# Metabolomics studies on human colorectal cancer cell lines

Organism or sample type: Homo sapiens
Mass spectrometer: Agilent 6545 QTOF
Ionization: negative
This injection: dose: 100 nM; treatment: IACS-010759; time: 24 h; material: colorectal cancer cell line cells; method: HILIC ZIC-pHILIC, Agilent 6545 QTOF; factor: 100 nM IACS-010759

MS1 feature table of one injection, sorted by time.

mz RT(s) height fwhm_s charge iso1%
604.045 1758 2.2e3 9 - -
292.893 1759 3.2e3 7 - -
310.906 1759 2.9e3 3 - -
209.008 1759 2.2e3 16 - -
257.942 1759 2.1e3 5 - -
298.913 1759 2.1e3 12 - -
397.866 1759 2.1e3 5 - -
88.988 1759 2.1e3 27 - -
254.016 1760 3.1e3 9 - -
535.077 1760 2.1e3 13 - -
79.969 1761 2.3e3 16 - -
451.100 1764 2.5e3 31 - -
223.188 1765 2.8e3 16 - -
634.102 1765 2.2e3 10 - -
255.252 1765 3.1e3 37 - -
411.112 1765 2.4e3 18 - -
525.575 1765 2.2e3 6 - -
436.109 1766 9.6e3 7 - -
326.031 1766 4.8e3 34 - -
136.937 1766 2.8e3 16 - -
265.166 1766 2.6e3 17 - -
298.155 1766 2.5e3 9 - -
251.030 1767 7.6e3 65 - -
144.060 1767 2.7e3 17 - -
407.901 1767 2.5e3 14 - -
269.013 1767 2.4e3 62 - -
499.148 1767 8.2e3 10 - -
604.013 1767 7.8e3 11 1 44
528.041 1767 7.1e3 16 1 29
474.841 1767 4.9e3 5 1 41
396.887 1767 4.6e3 7 - -
250.977 1767 4.5e3 81 - -
265.148 1767 4.4e3 20 - -
310.905 1767 3.8e3 4 - -
251.049 1767 3.8e3 38 - -
340.203 1767 3.7e3 55 - -
135.960 1767 3.5e3 5 - -
416.111 1767 3.1e3 24 - -
254.020 1767 3.1e3 17 - -
442.870 1767 3.0e3 9 - -
395.867 1767 2.8e3 4 - -
259.921 1767 2.6e3 21 - -
471.116 1767 2.5e3 8 - -
622.820 1767 2.3e3 4 - -
430.994 1767 2.2e3 9 - -
173.957 1767 2.2e3 6 - -
396.864 1768 1.1e4 5 1 25
135.945 1768 9.1e3 6 - -
339.221 1768 8.5e3 66 1 24
485.132 1768 8.0e3 16 1 33
258.940 1768 6.4e3 16 - -
328.924 1768 5.9e3 83 - -
292.890 1768 5.6e3 7 - -
79.958 1768 4.8e3 70 - -
414.876 1768 4.7e3 6 - -
335.037 1768 4.1e3 32 - -
312.192 1768 3.8e3 26 - -
232.942 1768 3.8e3 5 - -
355.077 1768 3.7e3 15 - -
604.044 1768 3.5e3 5 - -
517.852 1768 3.4e3 4 - -
617.103 1768 3.2e3 55 - -
292.910 1768 3.1e3 5 - -
233.039 1768 2.9e3 45 - -
500.837 1768 2.8e3 7 - -
391.115 1768 2.6e3 14 - -
635.098 1768 2.5e3 3 - -
327.184 1768 2.5e3 45 - -
540.831 1768 2.4e3 17 - -
253.527 1768 2.3e3 5 - -
666.827 1768 2.3e3 7 - -
362.895 1768 2.2e3 5 - -
630.014 1768 2.1e3 22 - -
155.989 1769 8.7e3 48 - -
397.084 1769 6.0e3 55 - -
347.103 1769 5.5e3 76 - -
156.004 1769 4.9e3 67 - -
90.021 1769 4.7e3 118 - -
485.157 1769 4.2e3 13 - -
257.925 1769 3.8e3 28 - -
335.922 1769 3.3e3 12 - -
137.940 1769 3.3e3 10 - -
358.880 1769 2.9e3 63 - -
483.881 1769 2.8e3 17 - -
594.988 1769 2.7e3 20 - -
257.943 1769 2.5e3 3 - -
485.877 1769 2.4e3 15 - -
472.966 1769 2.2e3 12 - -
433.066 1769 2.2e3 20 - -
360.037 1769 2.1e3 9 - -
326.187 1769 6.7e3 54 - -
500.150 1769 2.9e3 15 - -
238.127 1769 2.5e3 87 - -
224.019 1769 2.4e3 11 - -
338.992 1769 2.1e3 7 - -
247.457 1770 7.9e3 11 - -
232.928 1773 2.9e3 3 - -
280.902 1773 2.2e3 13 - -
380.999 1774 2.9e3 45 - -
298.914 1776 2.7e3 47 - -
240.998 1778 2.2e3 26 - -
232.925 1778 2.7e3 11 - -
436.110 1779 7.8e3 9 - -
224.022 1779 2.9e3 5 - -
379.931 1779 2.1e3 6 - -
247.458 1780 6.6e3 8 - -
444.997 1780 6.4e3 8 - -
257.930 1780 2.5e3 5 - -
254.002 1782 2.4e3 14 - -
326.051 1782 3.1e3 20 - -
166.070 1783 2.3e3 24 - -
472.943 1783 2.1e3 11 - -
787.182 1784 5.3e3 90 - -
265.148 1784 3.7e3 9 - -
355.079 1784 2.5e3 9 - -
95.993 1784 2.1e3 12 - -
527.068 1784 4.1e3 20 - -
265.167 1784 2.5e3 4 - -
209.009 1784 2.1e3 15 - -
380.999 1785 3.1e3 6 - -
293.198 1785 2.5e3 9 - -
538.986 1785 2.2e3 11 - -
604.114 1786 5.2e3 90 - -
254.014 1786 2.3e3 5 - -
191.018 1786 2.6e3 39 - -
241.965 1786 2.5e3 15 - -
594.963 1788 6.5e3 103 - -
331.000 1788 5.6e3 17 - -
744.953 1788 4.5e3 122 - -
394.997 1790 7.9e3 29 - -
418.099 1790 5.4e3 6 - -
308.150 1790 2.2e3 17 - -
343.057 1791 2.2e3 11 - -
90.010 1792 9.4e3 112 - -
436.110 1792 6.9e3 8 - -
433.067 1792 2.9e3 21 - -
530.966 1792 2.2e3 7 - -
355.077 1794 2.9e3 20 - -
257.929 1794 2.8e3 11 - -
451.082 1796 3.6e3 7 - -
380.999 1797 3.6e3 12 - -
347.125 1797 2.7e3 33 - -
264.160 1797 2.1e3 4 - -
172.989 1799 2.2e3 7 - -
265.148 1799 3.8e3 11 - -
298.156 1799 2.2e3 7 - -
224.020 1800 2.7e3 33 - -
257.924 1800 2.6e3 9 - -
265.167 1800 2.1e3 11 - -
268.993 1801 3.5e3 131 - -
308.150 1801 2.2e3 28 - -
254.001 1801 2.2e3 7 - -
418.099 1801 5.6e3 8 - -
545.968 1801 2.1e3 43 - -
189.032 1802 3.0e3 16 - -
604.139 1802 2.8e3 7 - -
239.158 1802 2.2e3 67 - -
338.993 1803 2.2e3 5 - -
342.047 1804 3.1e3 13 - -
265.152 1804 3.1e3 9 - -
295.003 1804 2.1e3 9 - -
247.454 1805 6.1e3 7 - -
293.198 1805 2.3e3 5 - -
560.902 1807 5.1e3 6 - -
616.092 1807 2.3e3 8 - -
469.945 1807 3.1e3 89 - -
444.997 1808 7.0e3 3 - -
440.896 1809 2.7e3 10 - -
416.111 1810 3.4e3 7 - -
209.026 1811 2.2e3 7 - -
254.002 1811 2.6e3 11 - -
256.236 1814 2.7e3 40 - -
247.459 1815 5.6e3 7 - -
250.977 1815 3.7e3 8 - -
616.064 1815 3.2e3 41 - -
194.906 1816 1.0e4 7 - -
267.160 1816 8.4e3 5 - -
295.003 1816 7.8e3 5 - -
238.996 1816 7.3e3 4 - -
268.010 1816 7.0e3 122 - -
245.004 1816 6.8e3 5 - -
223.189 1816 6.4e3 6 - -
195.005 1816 6.1e3 6 - -
116.930 1816 5.2e3 7 - -
267.180 1816 4.6e3 5 - -
93.035 1816 4.4e3 5 - -
188.982 1816 3.8e3 5 - -
272.980 1816 2.4e3 3 - -
588.956 1817 1.1e4 4 - -
131.006 1817 1.0e4 4 - -
132.923 1817 8.2e3 18 - -
194.922 1817 4.8e3 10 - -
480.970 1817 4.4e3 60 - -
322.977 1817 3.9e3 5 - -
372.974 1817 3.8e3 4 - -
173.007 1817 3.2e3 5 - -
199.006 1817 3.2e3 5 - -
268.161 1817 3.0e3 3 - -
228.991 1817 2.9e3 5 - -
240.998 1817 2.7e3 22 - -
530.966 1817 2.7e3 15 - -
472.965 1817 2.5e3 3 - -
92.996 1817 2.5e3 5 - -
340.987 1817 2.4e3 3 - -
390.985 1817 2.3e3 3 - -
264.161 1817 2.3e3 18 - -
322.998 1817 2.3e3 3 - -
86.000 1817 9.6e3 86 - -
172.989 1817 7.0e3 5 - -
430.973 1817 6.9e3 49 - -
688.948 1817 6.2e3 6 - -
170.997 1817 5.9e3 5 - -
255.252 1817 5.4e3 81 - -
132.938 1817 3.9e3 21 - -
257.925 1817 3.8e3 22 - -
272.882 1817 3.3e3 6 - -
100.946 1817 3.1e3 24 - -
171.013 1817 3.1e3 9 - -
294.134 1817 3.1e3 63 - -
139.999 1817 2.9e3 9 - -
96.961 1817 2.8e3 10 - -
234.956 1817 2.8e3 27 - -
79.969 1817 2.4e3 8 - -
242.980 1817 2.4e3 75 - -
93.047 1817 2.3e3 3 - -
96.980 1818 6.7e3 9 - -
115.934 1818 6.0e3 21 - -
100.934 1818 5.6e3 22 - -
135.969 1818 5.4e3 19 - -
716.605 1818 4.5e3 9 - -
183.012 1818 4.0e3 9 - -
154.962 1818 3.6e3 8 - -
259.921 1818 3.5e3 9 - -
430.996 1818 3.4e3 17 - -
688.976 1818 3.2e3 6 - -
99.926 1818 2.9e3 27 - -
630.014 1818 2.8e3 17 - -
483.907 1818 2.6e3 9 - -
257.943 1818 2.6e3 18 - -
398.064 1818 2.5e3 9 - -
364.915 1818 2.4e3 18 - -
325.047 1818 2.1e3 3 - -
135.945 1819 1.0e4 8 - -
380.976 1819 1.0e4 55 - -
416.089 1819 9.3e3 69 - -
439.876 1819 9.1e3 7 - -
485.134 1819 8.3e3 7 1 33
165.018 1819 8.0e3 108 - -
232.925 1819 8.0e3 5 - -
258.940 1819 7.9e3 21 - -
172.974 1819 7.8e3 4 - -
817.145 1819 7.7e3 21 1 57
499.150 1819 7.5e3 7 1 39
518.852 1819 7.4e3 5 1 51
652.086 1819 6.7e3 95 1 56
297.174 1819 6.6e3 9 - -
338.900 1819 6.5e3 5 - -
291.160 1819 5.7e3 8 - -
380.999 1819 5.6e3 7 - -
339.924 1819 5.6e3 74 - -
379.908 1819 5.6e3 11 - -
500.839 1819 5.5e3 6 1 52
414.878 1819 5.5e3 4 - -
165.036 1819 5.4e3 104 - -
292.892 1819 5.3e3 5 - -
634.075 1819 5.2e3 105 1 55
474.844 1819 5.1e3 5 - -
342.025 1819 4.9e3 37 1 34
708.095 1819 4.9e3 25 2 66
137.940 1819 4.8e3 7 - -
364.893 1819 4.4e3 25 - -
517.852 1819 4.4e3 5 - -
411.090 1819 4.3e3 7 - -
513.165 1819 4.3e3 8 1 38
232.942 1819 3.8e3 4 - -
310.904 1819 3.8e3 4 - -
561.864 1819 3.7e3 10 - -
362.896 1819 3.4e3 10 - -
599.098 1819 3.3e3 8 - -
162.956 1819 3.3e3 8 - -
617.165 1819 3.2e3 55 1 53
343.056 1819 2.6e3 24 - -
707.597 1819 2.6e3 21 - -
269.013 1819 2.6e3 44 - -
381.064 1819 2.5e3 7 - -
137.955 1819 2.5e3 5 - -
725.611 1819 2.5e3 9 - -
604.812 1819 2.4e3 4 - -
739.168 1819 2.4e3 7 - -
578.821 1819 2.3e3 3 - -
209.009 1819 2.3e3 7 - -
726.798 1819 2.3e3 5 - -
426.081 1819 2.3e3 3 - -
808.136 1819 2.3e3 11 2 80
174.957 1819 2.1e3 3 - -
335.902 1819 9.4e3 5 - -
95.981 1819 8.5e3 11 - -
484.880 1819 8.2e3 12 1 40
562.871 1819 7.6e3 76 - -
233.020 1819 7.4e3 15 - -
544.847 1819 6.9e3 8 1 46
154.948 1819 6.3e3 7 - -
396.889 1819 6.3e3 6 - -
670.098 1819 6.1e3 14 1 53
146.040 1819 6.1e3 122 - -
347.103 1819 6.0e3 22 - -
380.926 1819 5.9e3 9 - -
208.042 1819 5.9e3 11 - -
95.993 1819 5.7e3 11 - -
373.083 1819 5.4e3 101 - -
335.922 1819 5.3e3 5 - -
853.167 1819 4.8e3 10 1 50
726.107 1819 4.7e3 12 2 58
622.825 1819 4.7e3 6 1 62
332.903 1819 4.7e3 20 - -
543.850 1819 4.4e3 9 - -
484.904 1819 4.4e3 5 - -
608.106 1819 4.3e3 11 2 65
391.093 1819 4.2e3 95 - -
379.931 1819 3.9e3 25 - -
189.032 1819 3.8e3 8 - -
268.029 1819 3.7e3 123 - -
128.035 1819 3.7e3 48 - -
253.528 1819 3.6e3 5 - -
233.039 1819 3.6e3 36 - -
666.832 1819 3.5e3 11 1 56
621.827 1819 3.4e3 6 - -
471.117 1819 3.2e3 5 - -
594.990 1819 3.2e3 24 - -
587.856 1819 3.1e3 22 - -
329.114 1819 3.1e3 100 - -
347.125 1819 3.0e3 51 - -
373.104 1819 2.9e3 77 - -
355.078 1819 2.9e3 10 - -
210.900 1819 2.9e3 3 - -
406.924 1819 2.9e3 14 - -
517.065 1819 2.8e3 30 - -
318.888 1819 2.8e3 9 - -
563.860 1819 2.7e3 7 - -
499.843 1819 2.6e3 5 - -
669.114 1819 2.5e3 18 - -
303.117 1819 2.5e3 5 - -
207.012 1819 2.4e3 5 - -
260.920 1819 2.4e3 14 - -
852.179 1819 2.4e3 16 - -
254.041 1819 2.3e3 13 - -
136.937 1819 2.2e3 4 - -
437.114 1819 2.2e3 8 - -
407.087 1819 2.2e3 8 - -
77.981 1819 2.2e3 5 - -
366.059 1819 2.2e3 3 - -
178.911 1819 2.1e3 5 - -
1047.907 1820 8.5e3 21 1 20
190.031 1820 7.9e3 128 - -
128.021 1820 6.6e3 45 - -
717.104 1820 5.8e3 11 2 75
326.031 1820 5.8e3 94 - -
397.085 1820 5.4e3 16 - -
835.156 1820 5.2e3 20 1 49
588.853 1820 5.1e3 13 1 46
527.069 1820 4.4e3 9 - -
77.970 1820 4.0e3 11 - -
251.049 1820 3.7e3 12 - -
617.102 1820 3.3e3 13 2 61
326.051 1820 3.2e3 62 - -
508.063 1820 3.1e3 20 - -
191.017 1820 2.9e3 22 - -
648.821 1820 2.9e3 10 1 62
376.031 1820 2.9e3 49 - -
135.986 1820 2.5e3 49 - -
599.152 1820 2.5e3 12 - -
770.803 1820 2.1e3 10 - -
451.078 1821 5.0e3 97 - -
483.883 1821 4.5e3 21 - -
78.967 1821 3.1e3 9 - -
342.047 1821 2.9e3 9 - -
606.858 1821 2.8e3 20 - -
372.098 1821 2.5e3 17 - -
147.009 1821 2.3e3 7 - -
66.010 1821 2.3e3 39 - -
647.823 1821 2.2e3 10 - -
444.996 1822 8.9e3 11 - -
344.041 1822 8.7e3 102 - -
86.011 1822 5.3e3 78 - -
1007.002 1822 3.3e3 86 - -
516.569 1822 2.7e3 9 - -
691.829 1822 2.1e3 18 - -
834.167 1822 2.1e3 22 - -
329.093 1822 6.3e3 102 1 29
648.025 1822 4.1e3 40 - -
665.833 1822 3.1e3 12 - -
147.027 1822 2.1e3 9 - -
692.826 1822 2.1e3 17 - -
616.091 1823 2.6e3 3 - -
254.002 1823 2.6e3 5 - -
241.965 1823 2.2e3 39 - -
235.026 1824 2.1e3 10 - -
605.109 1825 4.0e3 66 - -
544.992 1826 4.9e3 10 - -
788.181 1826 3.6e3 72 - -
